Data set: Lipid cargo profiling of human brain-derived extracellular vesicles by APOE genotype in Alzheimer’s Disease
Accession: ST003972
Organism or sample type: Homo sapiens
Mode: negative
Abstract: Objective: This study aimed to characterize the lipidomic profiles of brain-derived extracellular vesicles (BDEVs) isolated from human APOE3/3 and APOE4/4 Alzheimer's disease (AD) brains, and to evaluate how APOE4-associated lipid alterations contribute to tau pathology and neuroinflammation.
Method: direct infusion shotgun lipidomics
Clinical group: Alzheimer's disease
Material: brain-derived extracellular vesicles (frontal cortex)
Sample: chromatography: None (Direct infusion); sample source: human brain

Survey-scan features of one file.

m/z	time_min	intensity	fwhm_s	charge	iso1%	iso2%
758.535	2.49	2.9e5	3	1	44	-
874.655	2.49	2.6e5	3	1	62	18
864.651	2.49	2.5e5	4	-	-	-
802.561	2.49	2.5e5	3	1	57	-
876.671	2.49	2.5e5	3	-	-	-
739.534	2.49	2.4e5	3	-	-	-
640.347	2.49	2.4e5	3	1	34	-
657.523	2.49	2.4e5	4	-	-	-
573.485	2.49	2.3e5	8	-	-	-
699.498	2.49	2.2e5	3	1	44	-
747.498	2.49	2.2e5	3	-	-	-
797.566	2.49	2.1e5	3	1	39	39
941.806	2.49	2.0e5	4	-	-	-
726.502	2.49	2.0e5	3	2	77	-
842.593	2.49	2.0e5	3	1	46	-
934.665	2.49	1.9e5	3	-	-	-
778.577	2.49	1.9e5	4	-	-	-
848.653	2.49	1.9e5	2	-	-	-
693.472	2.49	1.9e5	2	-	-	-
774.545	2.49	1.9e5	9	-	-	-
859.664	2.49	1.8e5	2	1	26	-
846.640	2.49	1.8e5	3	-	-	-
713.494	2.49	1.7e5	2	2	73	-
825.580	2.49	1.7e5	3	-	-	-
900.625	2.49	1.7e5	3	-	-	-
602.519	2.49	1.6e5	9	-	-	-
846.661	2.49	1.6e5	2	-	-	-
887.612	2.49	1.6e5	3	-	-	-
712.487	2.49	1.5e5	2	2	76	-
686.270	2.49	1.5e5	3	-	-	-
776.558	2.49	1.5e5	4	-	-	-
889.673	2.49	1.5e5	3	-	-	-
835.627	2.49	1.4e5	3	-	-	-
866.593	2.49	1.3e5	3	-	-	-
745.504	2.49	1.3e5	3	-	-	-
716.524	2.56	2.7e5	8	-	-	-
725.495	2.56	1.8e5	8	-	-	-
850.648	2.56	1.5e5	3	-	-	-
628.544	2.64	6.9e5	8	1	40	36
586.497	2.64	5.6e5	5	1	42	32
848.639	2.64	4.2e5	3	-	-	-
619.416	2.64	1.4e5	3	2	64	-
788.545	2.65	9.4e6	3	1	48	11
794.548	2.65	7.0e6	3	1	49	29
885.551	2.65	4.8e6	3	1	53	15
600.513	2.65	3.7e6	5	1	43	30
765.569	2.65	3.2e6	3	1	46	27
834.530	2.65	2.9e6	3	1	83	27
768.532	2.65	2.9e6	3	1	45	29
888.625	2.65	2.7e6	3	1	58	29
906.635	2.65	2.1e6	3	1	54	14
904.620	2.65	1.8e6	3	1	47	-
786.530	2.65	1.6e6	3	1	48	-
902.640	2.65	1.2e6	3	1	49	-
822.580	2.65	1.1e6	3	1	51	28
862.655	2.65	1.0e6	3	1	59	25
598.497	2.65	1.0e6	5	1	39	32
892.620	2.65	9.6e5	3	1	53	14
671.268	2.65	9.2e5	5	1	36	30
737.538	2.65	9.2e5	5	-	-	-
916.656	2.65	9.1e5	3	1	53	14
860.639	2.65	8.5e5	3	1	58	22
838.561	2.65	8.2e5	3	-	-	-
701.513	2.65	7.9e5	3	1	40	-
682.591	2.65	7.5e5	5	1	48	30
844.644	2.65	7.3e5	3	1	42	24
932.651	2.65	7.2e5	3	1	58	28
847.646	2.65	7.0e5	3	1	30	67
857.519	2.65	6.9e5	3	1	47	-
920.651	2.65	6.6e5	3	1	54	16
814.562	2.65	6.3e5	3	1	50	-
572.482	2.65	6.2e5	3	-	-	-
918.635	2.65	6.1e5	3	1	58	-
810.529	2.65	6.1e5	3	1	51	-
766.517	2.65	6.0e5	3	1	46	30
816.577	2.65	5.4e5	3	1	56	-
863.566	2.65	5.1e5	3	1	57	18
820.564	2.65	4.9e5	3	-	-	-
792.532	2.65	4.8e5	3	1	50	-
775.550	2.65	4.6e5	3	1	34	-
793.600	2.65	4.4e5	3	1	49	28
773.535	2.65	4.4e5	3	1	55	29
812.545	2.65	4.0e5	3	1	59	-
726.545	2.65	3.9e5	3	1	40	-
763.553	2.65	3.8e5	3	1	58	-
750.545	2.65	3.8e5	5	1	56	29
878.604	2.65	3.5e5	3	1	61	-
784.551	2.65	3.5e5	3	1	40	-
629.492	2.65	3.3e5	6	1	38	-
883.535	2.65	3.2e5	3	1	57	-
861.551	2.65	3.2e5	2	1	42	-
700.529	2.65	3.2e5	3	1	40	-
739.534	2.65	3.0e5	3	1	33	-
874.655	2.65	2.8e5	3	1	51	-
777.566	2.65	2.8e5	3	-	-	-
824.546	2.65	2.8e5	3	1	55	-
748.524	2.65	2.8e5	3	-	-	-
740.501	2.65	2.7e5	3	1	43	39
848.544	2.65	2.7e5	3	1	71	-
909.551	2.65	2.6e5	2	1	42	-
816.532	2.65	2.6e5	3	1	69	44
886.608	2.65	2.6e5	3	1	67	-
876.670	2.65	2.5e5	5	1	70	30
840.576	2.65	2.5e5	3	1	54	-
931.520	2.65	2.4e5	3	1	53	-
673.482	2.65	2.4e5	3	-	-	-
800.545	2.65	2.4e5	3	1	61	-
744.556	2.65	2.4e5	3	1	55	-
844.563	2.65	2.4e5	5	-	-	-
821.632	2.65	2.4e5	3	-	-	-
876.625	2.65	2.3e5	3	1	56	-
684.607	2.65	2.2e5	5	1	61	32
761.517	2.65	2.2e5	3	-	-	-
858.660	2.65	2.2e5	5	1	67	-
742.540	2.65	2.1e5	5	1	59	-
759.519	2.65	2.1e5	3	-	-	-
914.640	2.65	2.0e5	3	1	66	-
762.566	2.65	2.0e5	3	1	33	110
656.576	2.65	2.0e5	5	1	49	29
762.522	2.65	1.9e5	5	1	44	-
832.550	2.65	1.9e5	5	-	-	-
973.839	2.65	1.8e5	5	-	-	-
771.518	2.65	1.7e5	2	-	-	-
852.506	2.65	1.7e5	8	1	56	48
806.547	2.65	1.7e5	3	1	47	-
658.239	2.65	1.7e5	3	-	-	-
736.506	2.65	1.7e5	5	1	33	-
872.676	2.65	1.6e5	5	1	67	-
809.552	2.65	1.6e5	3	1	61	-
862.610	2.65	1.6e5	2	1	47	-
861.663	2.65	1.6e5	3	-	-	-
836.580	2.65	1.5e5	3	-	-	-
659.551	2.65	1.5e5	14	-	-	-
767.543	2.65	1.5e5	3	-	-	-
728.562	2.65	1.5e5	3	-	-	-
833.519	2.65	1.5e5	3	-	-	-
850.636	2.65	1.4e5	3	1	66	-
574.479	2.65	1.4e5	9	-	-	-
780.535	2.65	1.4e5	5	1	60	-
680.511	2.65	1.4e5	3	-	-	-
680.576	2.65	1.4e5	8	1	58	-
866.593	2.65	1.4e5	3	-	-	-
780.517	2.65	1.4e5	2	-	-	-
654.560	2.65	1.4e5	3	1	35	-
806.533	2.65	1.3e5	3	1	49	97
847.553	2.66	2.1e5	3	-	-	-
727.509	2.66	1.6e5	6	-	-	-
804.540	2.76	1.4e5	2	1	60	-
908.642	2.81	4.2e5	3	1	11	-
798.552	2.81	2.2e5	5	-	-	-
875.659	2.81	2.0e5	3	-	-	-
894.626	2.81	1.8e5	3	-	-	-
764.523	2.81	1.5e5	3	-	-	-
822.634	2.81	1.4e5	3	1	49	-
922.658	2.81	1.4e5	3	-	-	-
859.535	2.81	1.4e5	6	1	20	-
679.508	2.89	3.2e5	22	-	-	-
558.284	2.89	1.4e5	4	-	-	-
886.554	2.94	2.3e6	3	-	-	-
906.635	2.94	1.9e6	3	-	-	-
889.628	2.94	1.4e6	3	-	-	-
902.640	2.94	1.1e6	3	1	59	27
860.639	2.94	7.9e5	3	1	52	23
932.651	2.94	6.0e5	3	1	59	-
863.566	2.94	4.4e5	3	1	49	-
917.659	2.94	4.4e5	3	1	27	-
893.623	2.94	4.3e5	3	-	-	-
848.544	2.94	2.8e5	3	-	-	-
878.604	2.94	2.8e5	3	-	-	-
858.523	2.94	2.7e5	3	-	-	-
874.655	2.94	2.5e5	3	1	60	-
673.482	2.94	2.5e5	3	1	39	-
861.551	2.94	2.4e5	3	1	54	-
774.530	2.94	2.2e5	3	1	52	-
931.520	2.94	1.9e5	3	-	-	-
888.567	2.94	1.7e5	2	-	-	-
926.934	2.94	1.7e5	20	-	-	-
762.566	2.94	1.7e5	3	-	-	-
846.661	2.94	1.6e5	3	-	-	-
802.523	2.94	1.6e5	3	-	-	-
771.518	2.94	1.5e5	3	-	-	-
791.557	2.94	1.5e5	3	-	-	-
785.554	2.94	1.5e5	3	-	-	-
887.612	2.94	1.4e5	3	-	-	-
808.527	2.94	1.3e5	3	-	-	-
834.623	3.04	2.8e5	6	-	-	-
914.640	3.04	1.9e5	3	-	-	-
910.555	3.04	1.4e5	2	-	-	-
840.577	3.07	2.3e5	7	-	-	-
759.519	3.07	2.1e5	3	-	-	-
726.502	3.07	1.8e5	2	-	-	-
888.566	3.07	1.7e5	5	-	-	-
766.540	3.19	3.1e5	4	-	-	-
883.536	3.19	3.0e5	5	-	-	-
727.548	3.19	1.5e5	8	-	-	-
776.559	3.19	1.5e5	4	-	-	-
725.997	3.20	1.9e5	3	-	-	-
727.509	3.20	1.4e5	4	2	77	-
774.544	3.27	2.0e5	14	-	-	-
747.498	3.34	2.2e5	4	-	-	-
771.533	3.35	3.5e5	8	-	-	-
700.529	3.35	2.9e5	5	-	-	-
865.655	3.35	1.9e5	4	-	-	-
888.567	3.35	1.8e5	5	-	-	-
907.639	3.38	1.2e6	5	1	25	-
892.620	3.38	9.5e5	5	-	-	-
887.557	3.38	7.4e5	5	-	-	-
920.651	3.38	6.5e5	4	1	55	19
918.635	3.38	6.3e5	5	-	-	-
891.645	3.38	4.4e5	5	1	21	-
878.604	3.38	3.8e5	4	1	49	-
846.550	3.38	3.2e5	5	-	-	-
886.609	3.38	3.0e5	5	-	-	-
864.651	3.38	2.8e5	3	-	-	-
821.568	3.38	2.4e5	9	-	-	-
909.551	3.38	2.2e5	4	1	47	-
934.666	3.38	2.0e5	3	1	49	-
846.640	3.38	1.8e5	5	-	-	-
848.653	3.38	1.7e5	4	-	-	-
913.582	3.38	1.7e5	4	-	-	-
806.547	3.38	1.7e5	4	1	49	-
836.580	3.38	1.7e5	2	-	-	-
776.557	3.38	1.7e5	4	-	-	-
884.539	3.38	1.7e5	5	-	-	-
727.005	3.38	1.6e5	4	-	-	-
862.554	3.38	1.5e5	3	-	-	-
835.627	3.38	1.5e5	4	-	-	-
863.640	3.38	1.4e5	6	-	-	-
797.566	3.38	1.9e5	5	1	57	-
915.644	3.38	1.4e5	2	-	-	-
892.931	3.45	1.4e5	5	-	-	-
804.539	3.45	1.4e5	3	-	-	-
794.548	3.51	6.4e6	3	-	-	-
885.551	3.51	4.9e6	3	1	51	16
600.513	3.51	3.6e6	3	-	-	-
888.625	3.51	2.8e6	2	1	52	27
906.635	3.51	2.0e6	3	1	54	16
904.620	3.51	1.5e6	3	1	56	-
790.553	3.51	1.1e6	3	1	15	-
602.510	3.51	1.1e6	3	-	-	-
892.620	3.51	9.7e5	2	-	-	-
838.561	3.51	8.6e5	3	-	-	-
916.656	3.51	8.5e5	2	1	57	13
671.268	3.51	8.3e5	3	1	40	-
836.540	3.51	8.3e5	2	1	43	-
787.534	3.51	7.5e5	3	-	-	-
682.592	3.51	7.3e5	3	1	49	26
747.519	3.51	7.0e5	3	-	-	-
903.644	3.51	6.4e5	2	1	58	-
932.651	3.51	6.4e5	3	-	-	-
857.520	3.51	6.2e5	3	1	52	-
920.652	3.51	5.9e5	3	1	52	17
814.562	3.51	5.9e5	3	-	-	-
760.514	3.51	5.5e5	3	1	43	29
918.635	3.51	5.3e5	2	1	64	-
863.659	3.51	4.8e5	3	-	-	-
861.643	3.51	4.8e5	3	-	-	-
820.564	3.51	4.7e5	3	1	45	-
816.577	3.51	4.7e5	3	-	-	-
863.566	3.51	4.6e5	3	1	51	16
849.643	3.51	4.3e5	3	1	31	-
793.600	3.51	4.1e5	3	1	43	-
773.535	3.51	3.9e5	3	-	-	-
738.541	3.51	3.7e5	3	-	-	-
775.550	3.51	3.7e5	3	-	-	-
771.533	3.51	3.6e5	3	-	-	-
845.648	3.51	3.6e5	2	1	30	-
750.546	3.51	3.5e5	2	1	65	18
878.604	3.51	3.4e5	2	1	57	-
726.545	3.51	3.4e5	3	1	53	-
883.536	3.51	3.2e5	3	1	53	-
749.535	3.51	3.2e5	3	-	-	-
846.550	3.51	3.2e5	3	1	50	91
766.539	3.51	3.2e5	3	1	39	-
767.520	3.51	3.1e5	2	-	-	-
700.529	3.51	2.9e5	3	1	40	-
824.576	3.51	2.9e5	3	-	-	-
811.533	3.51	2.9e5	3	-	-	-
874.655	3.51	2.7e5	2	1	58	-
673.482	3.51	2.5e5	3	-	-	-
876.625	3.51	2.5e5	2	-	-	-
886.609	3.51	2.5e5	3	1	49	-
629.548	3.51	2.5e5	3	-	-	-
747.498	3.51	2.5e5	3	1	39	-
740.501	3.51	2.3e5	3	1	45	-
834.623	3.51	2.3e5	3	1	66	-
931.520	3.51	2.3e5	2	1	63	-
864.652	3.51	2.2e5	3	1	88	-
684.608	3.51	2.2e5	3	1	54	-
858.660	3.51	2.2e5	3	1	52	-
630.541	3.51	2.1e5	3	-	-	-
909.551	3.51	2.1e5	2	1	54	-
744.556	3.51	2.1e5	3	-	-	-
656.576	3.51	2.0e5	3	1	47	-
832.551	3.51	2.0e5	2	1	56	-
941.807	3.51	1.8e5	3	-	-	-
601.499	3.51	1.8e5	3	-	-	-
849.662	3.51	1.8e5	3	-	-	-
764.556	3.51	1.8e5	3	1	50	-
798.552	3.51	1.8e5	3	1	41	-
914.640	3.51	1.8e5	2	1	62	-
934.667	3.51	1.7e5	3	1	62	-
848.653	3.51	1.7e5	5	-	-	-
809.552	3.51	1.7e5	2	-	-	-
588.494	3.51	1.6e5	3	-	-	-
872.676	3.51	1.6e5	3	1	54	-
862.555	3.51	1.6e5	2	-	-	-
852.506	3.51	1.6e5	3	-	-	-
680.576	3.51	1.5e5	3	-	-	-
846.641	3.51	1.5e5	3	-	-	-
900.624	3.51	1.5e5	2	-	-	-
902.607	3.51	1.5e5	2	-	-	-
933.537	3.51	1.4e5	2	1	44	-
725.997	3.51	1.4e5	3	-	-	-
713.494	3.51	1.4e5	3	2	72	-
655.508	3.51	1.4e5	3	-	-	-
817.536	3.51	1.4e5	3	-	-	-
861.662	3.51	1.4e5	2	-	-	-
792.532	3.52	4.9e5	3	1	42	-
877.674	3.52	1.7e5	3	-	-	-
933.655	3.56	3.6e5	2	-	-	-
862.637	3.56	1.6e5	2	-	-	-
888.625	3.79	3.1e6	6	1	51	28
906.635	3.79	2.2e6	6	-	-	-
904.620	3.79	1.8e6	6	-	-	-
601.516	3.79	1.6e6	9	1	10	35
598.498	3.79	1.1e6	9	1	42	-
860.639	3.79	9.5e5	8	1	55	20
916.656	3.79	9.4e5	6	-	-	-
628.544	3.79	7.8e5	8	1	42	28
903.644	3.79	7.3e5	6	1	50	-
932.651	3.79	7.3e5	6	-	-	-
844.644	3.79	7.2e5	7	1	53	22
810.529	3.79	7.1e5	5	-	-	-
586.497	3.79	6.2e5	8	1	34	-
849.643	3.79	5.4e5	6	1	21	-
839.564	3.79	5.3e5	5	-	-	-
848.639	3.79	4.6e5	7	-	-	-
919.639	3.79	3.8e5	6	-	-	-
878.604	3.79	3.7e5	6	1	49	14
858.523	3.79	3.7e5	6	1	28	15
921.654	3.79	3.6e5	7	1	37	-
816.532	3.79	3.1e5	9	-	-	-
748.524	3.79	3.1e5	5	-	-	-
774.530	3.79	3.0e5	4	1	48	-
861.551	3.79	2.9e5	6	-	-	-
864.570	3.79	2.9e5	5	-	-	-
684.588	3.79	2.6e5	6	-	-	-
716.524	3.79	2.4e5	7	-	-	-
762.566	3.79	2.1e5	7	-	-	-
726.502	3.79	2.0e5	4	2	77	-
914.640	3.79	1.9e5	6	-	-	-
693.472	3.79	1.8e5	5	-	-	-
725.495	3.79	1.8e5	4	-	-	-
836.580	3.79	1.7e5	5	-	-	-
680.576	3.79	1.6e5	14	-	-	-
910.554	3.79	1.5e5	5	1	66	-
835.627	3.79	1.5e5	6	-	-	-
619.416	3.79	1.5e5	4	-	-	-
685.610	3.79	1.4e5	7	-	-	-
902.607	3.79	1.4e5	6	-	-	-
721.504	3.79	1.4e5	4	-	-	-
722.514	3.79	1.4e5	7	-	-	-
602.510	3.80	1.2e6	9	1	48	-
862.655	3.80	1.0e6	7	-	-	-
770.529	3.80	9.8e5	7	-	-	-
572.482	3.80	5.7e5	9	1	40	-
738.541	3.80	3.7e5	6	-	-	-
908.642	3.80	3.3e5	6	1	14	-
739.534	3.80	2.4e5	6	1	43	-
656.576	3.80	2.1e5	8	1	53	25
941.806	3.80	2.1e5	8	-	-	-
877.674	3.80	1.7e5	9	-	-	-
859.664	3.80	1.4e5	7	1	43	-
852.576	3.80	1.4e5	6	-	-	-
892.620	3.81	1.0e6	6	1	53	-
864.651	3.81	2.9e5	8	1	73	22
657.523	3.81	2.8e5	8	-	-	-
934.666	3.81	2.2e5	5	1	52	-
774.545	3.81	2.0e5	7	-	-	-
848.653	3.81	1.8e5	6	-	-	-
872.676	3.81	1.6e5	7	1	58	-
630.496	3.81	1.5e5	8	-	-	-
776.555	3.81	1.5e5	4	-	-	-
686.270	3.81	1.5e5	9	-	-	-
918.667	3.81	1.4e5	5	1	48	-
852.506	3.84	1.5e5	9	-	-	-
